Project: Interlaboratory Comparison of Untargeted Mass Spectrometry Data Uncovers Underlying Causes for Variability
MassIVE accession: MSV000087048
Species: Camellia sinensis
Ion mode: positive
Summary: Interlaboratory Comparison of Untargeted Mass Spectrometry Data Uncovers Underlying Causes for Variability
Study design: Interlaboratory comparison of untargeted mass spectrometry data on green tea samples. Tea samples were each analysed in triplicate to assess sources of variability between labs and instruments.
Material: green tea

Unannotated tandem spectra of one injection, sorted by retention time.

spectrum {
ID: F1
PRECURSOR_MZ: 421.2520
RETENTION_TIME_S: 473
#MZ	RelativeIntensity (%)
146.983	30
203.043	11
221.044	4
221.058	16
321.144	100
322.149	12
341.174	6
}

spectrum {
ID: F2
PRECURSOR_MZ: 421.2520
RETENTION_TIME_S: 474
#MZ	RelativeIntensity (%)
51.913	5
146.982	33
203.044	7
221.054	17
321.144	100
322.148	8
341.178	12
}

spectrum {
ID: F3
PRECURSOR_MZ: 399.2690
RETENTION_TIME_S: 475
#MZ	RelativeIntensity (%)
83.085	9
98.982	6
101.096	19
111.045	6
129.055	4
143.013	11
199.074	100
243.093	5
283.264	13
296.297	15
299.162	38
300.157	5
357.147	50
358.150	21
}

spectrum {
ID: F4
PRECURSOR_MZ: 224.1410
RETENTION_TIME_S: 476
#MZ	RelativeIntensity (%)
58.064	6
60.082	5
79.055	7
93.071	33
101.950	6
121.065	26
165.055	100
166.058	12
}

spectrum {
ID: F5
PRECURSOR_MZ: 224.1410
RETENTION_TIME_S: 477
#MZ	RelativeIntensity (%)
58.064	4
79.055	10
93.070	34
101.951	5
121.066	26
165.056	100
166.058	9
}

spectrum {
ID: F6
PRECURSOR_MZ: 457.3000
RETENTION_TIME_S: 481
#MZ	RelativeIntensity (%)
83.086	27
101.060	12
111.045	35
129.055	95
141.092	13
147.065	14
193.123	11
211.133	100
212.138	13
229.144	80
230.147	10
329.232	14
339.181	21
439.269	20
}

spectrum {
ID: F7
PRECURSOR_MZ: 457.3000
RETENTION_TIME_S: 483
#MZ	RelativeIntensity (%)
83.086	32
111.043	15
111.051	9
129.055	100
139.039	37
141.094	8
147.067	9
211.133	96
212.138	10
229.143	84
311.222	15
329.231	12
339.177	31
439.269	21
}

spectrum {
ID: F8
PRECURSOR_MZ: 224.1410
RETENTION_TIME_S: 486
#MZ	RelativeIntensity (%)
79.055	9
93.070	39
100.113	7
101.949	9
121.065	30
125.099	5
165.056	100
166.059	15
171.106	4
}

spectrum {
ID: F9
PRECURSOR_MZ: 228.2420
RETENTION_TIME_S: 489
#MZ	RelativeIntensity (%)
71.086	25
88.076	90
100.078	16
102.092	100
116.107	23
}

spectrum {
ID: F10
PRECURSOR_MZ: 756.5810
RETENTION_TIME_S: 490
#MZ	RelativeIntensity (%)
184.074	100
185.077	6
}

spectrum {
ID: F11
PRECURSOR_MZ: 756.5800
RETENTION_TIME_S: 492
#MZ	RelativeIntensity (%)
184.074	100
185.078	6
}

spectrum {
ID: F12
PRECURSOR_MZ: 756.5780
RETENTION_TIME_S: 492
#MZ	RelativeIntensity (%)
184.074	100
185.078	6
}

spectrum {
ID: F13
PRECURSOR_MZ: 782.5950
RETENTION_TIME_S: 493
#MZ	RelativeIntensity (%)
184.074	100
185.077	9
}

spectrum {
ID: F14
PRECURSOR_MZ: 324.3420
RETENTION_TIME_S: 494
#MZ	RelativeIntensity (%)
284.296	100
}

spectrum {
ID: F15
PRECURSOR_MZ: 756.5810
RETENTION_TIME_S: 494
#MZ	RelativeIntensity (%)
184.074	100
185.078	4
}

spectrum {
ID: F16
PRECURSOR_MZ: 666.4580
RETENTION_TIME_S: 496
#MZ	RelativeIntensity (%)
184.074	100
185.074	5
}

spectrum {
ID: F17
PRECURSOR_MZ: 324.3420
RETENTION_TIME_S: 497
#MZ	RelativeIntensity (%)
81.071	31
83.086	31
95.088	45
123.118	30
131.092	90
195.109	34
284.297	100
285.101	32
307.259	33
313.083	33
}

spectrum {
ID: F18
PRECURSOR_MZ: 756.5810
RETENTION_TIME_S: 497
#MZ	RelativeIntensity (%)
184.074	100
}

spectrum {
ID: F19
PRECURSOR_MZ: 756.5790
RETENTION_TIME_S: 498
#MZ	RelativeIntensity (%)
184.074	100
185.076	6
}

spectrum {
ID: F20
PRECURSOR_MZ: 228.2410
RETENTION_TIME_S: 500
#MZ	RelativeIntensity (%)
58.067	51
69.071	50
79.019	66
121.041	59
148.085	69
148.898	82
161.086	71
166.915	50
178.993	50
181.052	100
189.930	95
211.129	52
212.236	73
216.041	54
}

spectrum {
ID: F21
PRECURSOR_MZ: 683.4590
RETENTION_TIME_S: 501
#MZ	RelativeIntensity (%)
184.074	100
}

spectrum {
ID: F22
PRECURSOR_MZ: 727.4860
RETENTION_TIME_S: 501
#MZ	RelativeIntensity (%)
184.072	100
689.352	55
}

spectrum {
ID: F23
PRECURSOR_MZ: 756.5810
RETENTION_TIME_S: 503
#MZ	RelativeIntensity (%)
184.074	100
185.077	6
}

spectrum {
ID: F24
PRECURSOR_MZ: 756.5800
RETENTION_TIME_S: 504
#MZ	RelativeIntensity (%)
184.074	100
185.076	5
}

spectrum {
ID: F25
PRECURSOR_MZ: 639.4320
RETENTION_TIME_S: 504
#MZ	RelativeIntensity (%)
551.404	44
623.431	56
623.509	47
625.454	100
}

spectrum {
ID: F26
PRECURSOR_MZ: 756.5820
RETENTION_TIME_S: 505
#MZ	RelativeIntensity (%)
184.074	100
185.076	5
}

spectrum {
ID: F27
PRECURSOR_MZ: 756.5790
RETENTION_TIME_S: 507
#MZ	RelativeIntensity (%)
184.073	100
185.077	5
}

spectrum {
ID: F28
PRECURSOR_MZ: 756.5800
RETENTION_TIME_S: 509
#MZ	RelativeIntensity (%)
184.074	100
185.078	6
719.337	4
}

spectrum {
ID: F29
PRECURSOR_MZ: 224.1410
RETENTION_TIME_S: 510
#MZ	RelativeIntensity (%)
79.055	10
93.071	29
100.111	4
121.065	28
165.055	100
166.057	6
207.032	7
}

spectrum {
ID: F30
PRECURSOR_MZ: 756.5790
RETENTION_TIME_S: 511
#MZ	RelativeIntensity (%)
184.074	100
185.076	6
719.338	6
}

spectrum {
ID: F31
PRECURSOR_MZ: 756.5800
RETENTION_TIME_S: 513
#MZ	RelativeIntensity (%)
184.074	100
185.076	5
719.335	5
}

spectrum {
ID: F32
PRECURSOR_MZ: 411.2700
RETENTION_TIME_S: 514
#MZ	RelativeIntensity (%)
175.107	9
371.162	100
372.165	17
373.161	4
}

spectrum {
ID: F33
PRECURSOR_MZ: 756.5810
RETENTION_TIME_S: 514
#MZ	RelativeIntensity (%)
184.074	100
185.078	5
371.164	6
719.334	6
}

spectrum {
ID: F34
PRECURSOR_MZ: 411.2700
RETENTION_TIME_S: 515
#MZ	RelativeIntensity (%)
371.162	100
372.166	21
373.158	4
}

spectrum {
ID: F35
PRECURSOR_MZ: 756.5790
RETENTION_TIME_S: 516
#MZ	RelativeIntensity (%)
184.074	100
185.078	6
}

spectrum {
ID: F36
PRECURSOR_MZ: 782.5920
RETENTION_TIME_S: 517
#MZ	RelativeIntensity (%)
184.074	100
185.078	5
}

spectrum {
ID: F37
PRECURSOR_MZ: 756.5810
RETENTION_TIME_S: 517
#MZ	RelativeIntensity (%)
184.074	100
185.077	6
}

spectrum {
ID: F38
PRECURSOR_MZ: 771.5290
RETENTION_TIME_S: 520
#MZ	RelativeIntensity (%)
591.440	6
609.451	100
610.457	45
611.457	13
753.499	4
}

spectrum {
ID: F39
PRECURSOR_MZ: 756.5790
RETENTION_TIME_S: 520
#MZ	RelativeIntensity (%)
184.074	100
185.077	5
}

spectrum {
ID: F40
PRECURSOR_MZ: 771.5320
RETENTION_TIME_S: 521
#MZ	RelativeIntensity (%)
609.451	100
610.455	46
611.461	12
}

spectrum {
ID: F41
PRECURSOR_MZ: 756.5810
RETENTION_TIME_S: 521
#MZ	RelativeIntensity (%)
184.074	100
185.077	6
}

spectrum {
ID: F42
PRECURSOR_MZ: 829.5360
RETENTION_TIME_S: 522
#MZ	RelativeIntensity (%)
184.074	95
413.262	8
573.486	100
794.526	16
796.546	7
811.520	8
812.546	25
814.543	8
}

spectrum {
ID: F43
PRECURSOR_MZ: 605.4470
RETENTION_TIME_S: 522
#MZ	RelativeIntensity (%)
371.162	44
379.283	63
517.400	55
591.434	100
}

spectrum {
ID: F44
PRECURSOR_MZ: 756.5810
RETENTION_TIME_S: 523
#MZ	RelativeIntensity (%)
184.073	100
185.077	6
}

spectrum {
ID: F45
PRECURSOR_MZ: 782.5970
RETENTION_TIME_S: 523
#MZ	RelativeIntensity (%)
184.074	100
185.076	5
}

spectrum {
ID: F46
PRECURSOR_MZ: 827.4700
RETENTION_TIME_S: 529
#MZ	RelativeIntensity (%)
184.074	43
425.215	100
426.220	25
778.535	5
812.540	18
813.537	5
}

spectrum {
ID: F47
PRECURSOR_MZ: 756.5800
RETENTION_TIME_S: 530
#MZ	RelativeIntensity (%)
184.074	100
185.077	5
}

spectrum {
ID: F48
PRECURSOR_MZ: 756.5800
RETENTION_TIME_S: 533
#MZ	RelativeIntensity (%)
184.074	100
185.077	6
}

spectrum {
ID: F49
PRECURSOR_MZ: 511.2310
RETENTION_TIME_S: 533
#MZ	RelativeIntensity (%)
89.061	7
129.057	7
133.087	8
245.150	12
268.263	10
329.209	7
339.290	100
340.296	24
371.158	23
372.163	19
479.311	9
481.318	7
495.325	10
495.347	24
}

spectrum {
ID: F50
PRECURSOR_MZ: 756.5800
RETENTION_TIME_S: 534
#MZ	RelativeIntensity (%)
184.074	100
185.076	5
}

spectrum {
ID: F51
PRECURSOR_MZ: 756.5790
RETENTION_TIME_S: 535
#MZ	RelativeIntensity (%)
184.074	100
185.077	6
}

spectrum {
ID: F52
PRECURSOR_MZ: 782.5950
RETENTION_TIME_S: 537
#MZ	RelativeIntensity (%)
184.074	100
185.077	7
}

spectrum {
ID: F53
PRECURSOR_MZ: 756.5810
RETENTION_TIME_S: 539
#MZ	RelativeIntensity (%)
184.074	100
}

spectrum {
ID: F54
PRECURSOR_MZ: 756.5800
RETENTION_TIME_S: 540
#MZ	RelativeIntensity (%)
184.074	100
185.077	4
}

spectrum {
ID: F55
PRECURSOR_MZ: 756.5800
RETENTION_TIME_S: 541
#MZ	RelativeIntensity (%)
184.074	100
185.077	4
}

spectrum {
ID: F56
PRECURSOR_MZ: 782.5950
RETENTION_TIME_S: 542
#MZ	RelativeIntensity (%)
184.074	100
185.076	8
}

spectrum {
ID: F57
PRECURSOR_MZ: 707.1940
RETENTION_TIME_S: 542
#MZ	RelativeIntensity (%)
184.074	100
371.099	15
373.098	16
456.146	18
611.075	23
651.368	18
705.485	27
}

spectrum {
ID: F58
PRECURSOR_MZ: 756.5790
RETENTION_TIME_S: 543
#MZ	RelativeIntensity (%)
184.074	100
185.078	5
}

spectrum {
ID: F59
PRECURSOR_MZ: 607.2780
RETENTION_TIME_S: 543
#MZ	RelativeIntensity (%)
149.042	5
221.085	17
281.051	16
310.306	5
355.070	100
356.071	27
371.141	4
371.166	5
409.317	4
415.032	10
547.242	8
548.242	5
579.258	13
589.479	5
}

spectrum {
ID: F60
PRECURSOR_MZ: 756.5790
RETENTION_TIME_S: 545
#MZ	RelativeIntensity (%)
184.074	100
185.076	5
}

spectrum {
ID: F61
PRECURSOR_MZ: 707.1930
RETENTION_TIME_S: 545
#MZ	RelativeIntensity (%)
184.074	100
431.081	30
705.516	33
}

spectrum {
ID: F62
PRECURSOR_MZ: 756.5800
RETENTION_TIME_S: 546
#MZ	RelativeIntensity (%)
184.074	100
185.077	5
}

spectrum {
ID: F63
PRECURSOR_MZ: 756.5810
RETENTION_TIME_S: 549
#MZ	RelativeIntensity (%)
184.074	100
185.077	5
}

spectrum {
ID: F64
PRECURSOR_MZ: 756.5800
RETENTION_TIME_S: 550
#MZ	RelativeIntensity (%)
184.074	100
185.077	4
}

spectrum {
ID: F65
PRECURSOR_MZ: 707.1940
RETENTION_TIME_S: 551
#MZ	RelativeIntensity (%)
706.415	1
706.458	1
706.505	4
706.563	1
707.073	1
707.169	100
707.254	1
707.393	3
707.425	4
707.491	36
}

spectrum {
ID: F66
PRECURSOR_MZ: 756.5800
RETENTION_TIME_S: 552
#MZ	RelativeIntensity (%)
184.074	100
185.078	5
}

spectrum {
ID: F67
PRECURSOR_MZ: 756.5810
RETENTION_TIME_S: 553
#MZ	RelativeIntensity (%)
184.074	100
185.077	6
}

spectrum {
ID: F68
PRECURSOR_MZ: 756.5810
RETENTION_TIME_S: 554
#MZ	RelativeIntensity (%)
184.074	100
185.077	6
}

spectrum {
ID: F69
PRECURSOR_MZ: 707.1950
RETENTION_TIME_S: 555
#MZ	RelativeIntensity (%)
705.500	100
}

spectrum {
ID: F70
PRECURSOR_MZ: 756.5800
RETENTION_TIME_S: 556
#MZ	RelativeIntensity (%)
184.074	100
185.077	6
}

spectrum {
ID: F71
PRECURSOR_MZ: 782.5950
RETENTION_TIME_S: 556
#MZ	RelativeIntensity (%)
184.074	100
185.077	7
}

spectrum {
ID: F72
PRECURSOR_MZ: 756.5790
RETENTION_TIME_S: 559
#MZ	RelativeIntensity (%)
184.074	100
185.077	6
}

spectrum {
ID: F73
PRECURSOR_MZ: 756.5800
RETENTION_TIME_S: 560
#MZ	RelativeIntensity (%)
184.074	100
185.077	6
}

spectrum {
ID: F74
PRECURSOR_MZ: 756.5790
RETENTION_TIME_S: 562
#MZ	RelativeIntensity (%)
184.074	100
185.078	5
}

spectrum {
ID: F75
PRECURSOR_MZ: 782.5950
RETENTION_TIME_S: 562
#MZ	RelativeIntensity (%)
184.074	100
185.077	7
}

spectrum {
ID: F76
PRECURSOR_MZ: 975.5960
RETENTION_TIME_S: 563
#MZ	RelativeIntensity (%)
974.544	1
975.563	100
975.661	2
}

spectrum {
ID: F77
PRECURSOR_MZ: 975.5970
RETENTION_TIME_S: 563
#MZ	RelativeIntensity (%)
974.555	1
975.467	1
975.564	100
975.661	2
}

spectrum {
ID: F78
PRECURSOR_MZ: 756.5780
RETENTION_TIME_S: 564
#MZ	RelativeIntensity (%)
184.074	100
185.077	6
}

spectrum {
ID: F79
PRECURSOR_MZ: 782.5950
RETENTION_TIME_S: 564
#MZ	RelativeIntensity (%)
184.074	100
185.077	7
}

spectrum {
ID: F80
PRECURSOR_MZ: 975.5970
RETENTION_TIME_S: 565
#MZ	RelativeIntensity (%)
974.558	1
975.470	1
975.564	100
975.663	2
}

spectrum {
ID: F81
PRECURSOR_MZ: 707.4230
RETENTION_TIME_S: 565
#MZ	RelativeIntensity (%)
706.512	1
707.170	1
707.318	1
707.397	100
707.480	4
}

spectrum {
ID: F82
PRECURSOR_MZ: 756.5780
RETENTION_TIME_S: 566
#MZ	RelativeIntensity (%)
184.074	100
185.077	5
}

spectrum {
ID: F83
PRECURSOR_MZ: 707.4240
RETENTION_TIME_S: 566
#MZ	RelativeIntensity (%)
706.507	1
706.539	1
707.163	1
707.300	1
707.397	100
707.487	5
707.533	1
}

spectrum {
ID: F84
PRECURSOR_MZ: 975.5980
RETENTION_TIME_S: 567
#MZ	RelativeIntensity (%)
974.549	2
975.446	1
975.563	100
975.663	1
975.717	1
}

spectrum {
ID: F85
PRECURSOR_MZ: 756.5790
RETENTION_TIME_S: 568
#MZ	RelativeIntensity (%)
184.074	100
185.076	5
}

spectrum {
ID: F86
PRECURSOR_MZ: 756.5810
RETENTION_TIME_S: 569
#MZ	RelativeIntensity (%)
184.074	100
185.077	6
}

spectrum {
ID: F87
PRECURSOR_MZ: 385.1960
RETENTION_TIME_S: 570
#MZ	RelativeIntensity (%)
90.096	69
97.098	60
105.068	100
212.190	61
219.060	69
281.051	63
324.319	71
324.339	60
343.126	79
346.305	76
350.331	62
366.308	61
366.332	77
369.295	61
}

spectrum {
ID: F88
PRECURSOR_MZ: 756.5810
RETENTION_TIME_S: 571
#MZ	RelativeIntensity (%)
184.074	100
185.077	6
}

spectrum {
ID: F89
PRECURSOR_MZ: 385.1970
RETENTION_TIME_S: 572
#MZ	RelativeIntensity (%)
95.087	42
105.070	100
107.091	33
109.102	59
111.042	31
151.117	36
161.091	30
180.900	29
184.078	55
207.039	33
261.219	71
324.327	73
343.132	28
367.335	47
}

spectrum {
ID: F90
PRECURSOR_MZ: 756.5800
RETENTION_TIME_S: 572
#MZ	RelativeIntensity (%)
184.074	100
185.076	5
}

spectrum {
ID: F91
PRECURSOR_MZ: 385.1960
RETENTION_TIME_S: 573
#MZ	RelativeIntensity (%)
149.020	19
184.072	26
184.083	30
247.241	29
324.323	100
325.333	23
334.258	33
343.129	57
344.131	21
347.229	23
366.324	28
367.338	19
368.391	40
378.652	38
}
